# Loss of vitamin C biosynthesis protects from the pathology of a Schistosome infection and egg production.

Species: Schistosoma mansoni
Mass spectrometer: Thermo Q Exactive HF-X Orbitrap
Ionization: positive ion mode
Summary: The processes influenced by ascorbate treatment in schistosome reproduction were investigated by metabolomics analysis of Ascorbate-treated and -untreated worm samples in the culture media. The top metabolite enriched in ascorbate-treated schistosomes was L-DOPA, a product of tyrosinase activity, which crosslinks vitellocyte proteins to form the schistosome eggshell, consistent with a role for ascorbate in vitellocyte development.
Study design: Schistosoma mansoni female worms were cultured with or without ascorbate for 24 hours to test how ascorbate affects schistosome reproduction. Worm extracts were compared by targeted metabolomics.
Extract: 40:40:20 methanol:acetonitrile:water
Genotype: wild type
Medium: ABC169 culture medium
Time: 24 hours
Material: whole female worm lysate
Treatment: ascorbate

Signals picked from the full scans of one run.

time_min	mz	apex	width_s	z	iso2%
7.92	192.024	1.0e5	6	-	-
7.92	77.877	8.2e4	7	-	-
7.92	112.075	6.7e4	11	-	-
7.94	261.144	3.5e5	8	-	-
7.94	105.042	1.7e5	14	-	-
7.94	150.058	1.6e5	25	-	-
7.94	77.821	9.0e4	9	-	-
7.96	227.113	1.3e6	9	1	-
7.96	254.018	6.9e5	7	-	-
7.96	124.087	4.5e5	66	-	-
7.96	198.052	3.9e5	7	-	-
7.96	146.980	3.6e5	15	-	-
7.96	320.035	2.5e5	6	-	-
7.96	810.597	2.0e5	13	-	-
7.96	519.177	2.0e5	14	-	-
7.96	405.188	1.2e5	8	-	-
7.96	145.133	8.1e4	7	-	-
7.96	72.044	7.6e4	9	-	-
7.96	143.081	7.4e4	7	-	-
7.96	111.074	7.1e4	9	-	-
7.98	88.039	1.7e6	8	-	-
7.98	194.102	1.6e6	10	1	-
7.98	250.050	1.5e6	9	1	-
7.98	238.044	1.4e6	7	-	-
7.98	234.076	1.3e6	9	-	-
7.98	131.118	1.2e6	19	-	-
7.98	91.054	3.2e5	14	-	-
7.98	431.116	3.1e5	6	-	-
7.98	472.163	2.9e5	9	-	-
7.98	260.026	2.5e5	6	-	-
7.98	415.142	2.3e5	7	-	-
7.98	496.213	1.9e5	8	-	-
7.98	450.181	1.8e5	9	-	-
7.98	204.134	1.7e5	8	-	-
7.98	404.213	1.4e5	6	-	-
7.98	98.060	1.3e5	13	-	-
7.98	473.118	1.2e5	6	-	-
8.00	144.982	8.8e5	30	-	-
8.00	195.002	2.8e5	6	-	-
8.00	212.101	2.6e5	10	-	-
